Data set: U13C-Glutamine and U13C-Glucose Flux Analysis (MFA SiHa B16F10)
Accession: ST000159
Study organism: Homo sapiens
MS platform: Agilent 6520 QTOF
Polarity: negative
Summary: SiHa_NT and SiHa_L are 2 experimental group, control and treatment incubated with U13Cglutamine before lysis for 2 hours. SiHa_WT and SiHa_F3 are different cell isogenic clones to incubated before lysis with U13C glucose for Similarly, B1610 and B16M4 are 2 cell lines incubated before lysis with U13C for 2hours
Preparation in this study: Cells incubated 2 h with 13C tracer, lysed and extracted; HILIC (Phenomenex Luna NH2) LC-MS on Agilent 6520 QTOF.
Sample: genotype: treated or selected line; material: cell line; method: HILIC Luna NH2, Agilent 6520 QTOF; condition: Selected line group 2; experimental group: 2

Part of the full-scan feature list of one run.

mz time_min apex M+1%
360.119 5.53 2.5e3 -
331.117 5.54 9.7e2 -
536.221 5.54 9.4e2 -
824.579 5.56 2.1e3 -
851.596 5.56 1.7e3 -
502.201 5.56 1.6e3 -
286.100 5.56 1.3e3 -
188.034 5.56 9.5e2 -
118.070 5.56 9.4e2 -
740.520 5.58 1.3e3 -
386.155 5.58 1.2e3 -
256.094 5.59 1.3e3 -
159.100 5.59 1.3e3 -
330.107 5.59 1.2e3 -
117.021 5.61 1.3e3 -
352.146 5.61 1.1e3 -
844.577 5.61 1.1e3 -
661.268 5.61 9.4e2 -
222.020 5.61 9.3e2 -
371.112 5.63 2.9e3 -
352.086 5.63 1.8e3 -
181.063 5.64 3.3e3 -
850.593 5.64 2.6e3 -
807.583 5.64 1.2e3 60
350.090 5.66 1.8e3 -
466.177 5.66 1.2e3 -
256.234 5.66 9.5e2 -
256.097 5.68 1.8e3 -
752.536 5.68 1.4e3 -
844.586 5.68 1.0e3 -
662.235 5.71 1.5e3 56
225.070 5.71 1.5e3 -
302.151 5.71 1.2e3 -
159.030 5.71 9.3e2 -
826.592 5.73 3.2e3 58
804.575 5.73 2.4e3 -
261.057 5.73 1.7e3 -
829.604 5.73 1.3e3 -
192.063 5.73 1.0e3 -
222.014 5.74 1.2e3 -
436.160 5.76 2.3e3 -
294.115 5.76 1.9e3 -
372.111 5.76 1.8e3 -
287.100 5.76 9.5e2 -
172.105 5.78 1.1e3 -
155.946 5.78 1.0e3 -
376.173 5.78 9.4e2 -
564.215 5.79 1.8e3 -
331.269 5.79 1.3e3 -
355.099 5.79 1.0e3 -
740.519 5.81 1.2e3 -
117.022 5.83 9.6e2 -
141.017 5.84 2.4e3 -
292.071 5.84 1.5e3 -
212.079 5.84 1.2e3 -
805.579 5.86 1.4e3 -
807.579 5.86 1.4e3 57
360.122 5.88 1.6e3 -
806.566 5.88 1.2e3 -
352.140 5.88 1.1e3 -
371.117 5.89 2.4e3 -
828.586 5.89 1.7e3 -
241.076 5.89 1.3e3 -
345.109 5.93 1.5e3 -
354.853 5.93 1.1e3 -
350.152 5.93 9.4e2 -
334.134 5.96 1.6e3 -
355.106 5.96 1.4e3 -
222.017 5.97 1.0e3 -
468.156 5.99 1.9e3 -
292.075 5.99 1.4e3 -
740.523 5.99 1.1e3 -
131.084 5.99 1.0e3 -
854.597 6.01 2.1e3 68
217.025 6.01 1.8e3 -
287.097 6.01 1.0e3 -
776.566 6.03 2.2e3 -
831.594 6.03 1.2e3 -
416.145 6.04 1.5e3 -
662.231 6.07 1.6e3 43
232.926 6.07 1.0e3 -
355.096 6.11 1.2e3 -
118.042 6.11 1.0e3 -
344.129 6.12 1.4e3 -
564.214 6.12 1.2e3 -
120.036 6.12 1.2e3 -
233.089 6.14 1.2e3 -
802.591 6.14 1.1e3 -
460.190 6.14 1.0e3 -
229.130 6.16 2.6e3 24
165.069 6.16 2.4e3 -
289.058 6.16 1.6e3 -
878.621 6.16 1.1e3 -
115.043 6.17 3.2e3 -
115.072 6.17 1.3e3 -
156.947 6.17 9.8e2 -
373.174 6.19 1.8e3 -
830.593 6.21 1.6e3 -
779.570 6.21 1.3e3 -
833.597 6.21 1.0e3 -
217.028 6.22 1.9e3 -
417.070 6.22 1.4e3 -
867.583 6.22 1.1e3 -
212.079 6.24 1.1e3 -
373.169 6.26 1.6e3 -
333.096 6.26 1.6e3 -
223.045 6.26 1.5e3 -
348.150 6.26 1.0e3 -
289.060 6.29 1.5e3 -
599.313 6.31 3.1e3 -
173.097 6.31 1.0e3 -
468.160 6.34 1.1e3 -
229.093 6.37 1.6e3 -
421.179 6.37 1.1e3 -
417.074 6.39 1.6e3 -
258.921 6.41 1.0e3 -
619.284 6.41 9.4e2 41
375.134 6.41 9.3e2 -
345.106 6.42 1.6e3 -
229.090 6.42 1.6e3 -
600.314 6.42 1.4e3 62
155.946 6.42 1.3e3 -
389.311 6.42 1.0e3 -
698.512 6.42 1.0e3 -
431.116 6.42 9.7e2 -
600.501 6.44 9.7e2 -
286.101 6.46 1.1e3 -
803.597 6.46 9.6e2 -
185.116 6.47 1.6e3 -
146.081 6.47 1.0e3 -
391.125 6.49 1.9e3 -
373.170 6.49 1.6e3 -
442.138 6.49 1.3e3 -
212.078 6.49 1.2e3 -
265.147 6.51 3.1e3 -
247.045 6.51 2.0e3 -
353.083 6.51 1.1e3 -
619.291 6.51 1.0e3 -
292.073 6.52 2.1e3 -
355.096 6.52 1.8e3 -
275.106 6.52 1.4e3 -
182.048 6.52 1.4e3 -
156.945 6.52 1.2e3 -
441.133 6.54 2.3e3 -
289.058 6.54 1.7e3 -
413.168 6.54 1.5e3 -
345.117 6.54 1.5e3 -
790.557 6.54 1.3e3 -
233.045 6.54 1.0e3 -
125.003 6.56 1.1e3 -
597.303 6.56 1.1e3 -
321.107 6.57 2.9e3 -
136.936 6.57 2.8e3 -
760.532 6.57 1.0e3 -
291.108 6.57 1.0e3 -
354.853 6.57 9.4e2 -
243.082 6.59 1.8e3 -
600.305 6.61 1.2e3 -
168.042 6.61 1.2e3 -
176.983 6.61 1.1e3 -
854.576 6.61 1.1e3 -
430.061 6.62 1.9e3 -
443.130 6.62 1.5e3 -
798.579 6.62 1.1e3 -
373.172 6.66 1.4e3 -
209.068 6.66 1.1e3 -
335.136 6.67 1.6e3 -
600.510 6.67 1.3e3 -
125.003 6.67 1.1e3 -
600.517 6.69 1.4e3 -
777.560 6.69 1.1e3 -
413.173 6.69 1.1e3 -
223.039 6.71 9.6e2 -
398.122 6.71 9.5e2 -
599.502 6.72 2.7e3 -
372.068 6.72 1.4e3 -
212.075 6.72 1.2e3 -
259.108 6.72 1.2e3 -
174.015 6.74 3.2e3 -
174.056 6.74 2.7e3 -
795.574 6.74 2.7e3 -
578.499 6.74 1.9e3 -
576.491 6.76 2.1e3 43
247.040 6.76 2.1e3 -
289.059 6.76 1.8e3 -
173.100 6.76 1.5e3 -
261.060 6.76 1.1e3 -
372.063 6.77 1.6e3 -
249.027 6.77 1.5e3 -
828.609 6.77 1.3e3 -
229.094 6.79 1.8e3 -
428.110 6.79 1.8e3 -
796.577 6.79 1.7e3 -
232.923 6.79 1.6e3 -
197.021 6.81 2.5e3 -
699.503 6.81 1.2e3 -
253.016 6.81 1.0e3 -
793.573 6.82 2.7e3 -
432.146 6.82 2.3e3 -
131.073 6.82 2.1e3 -
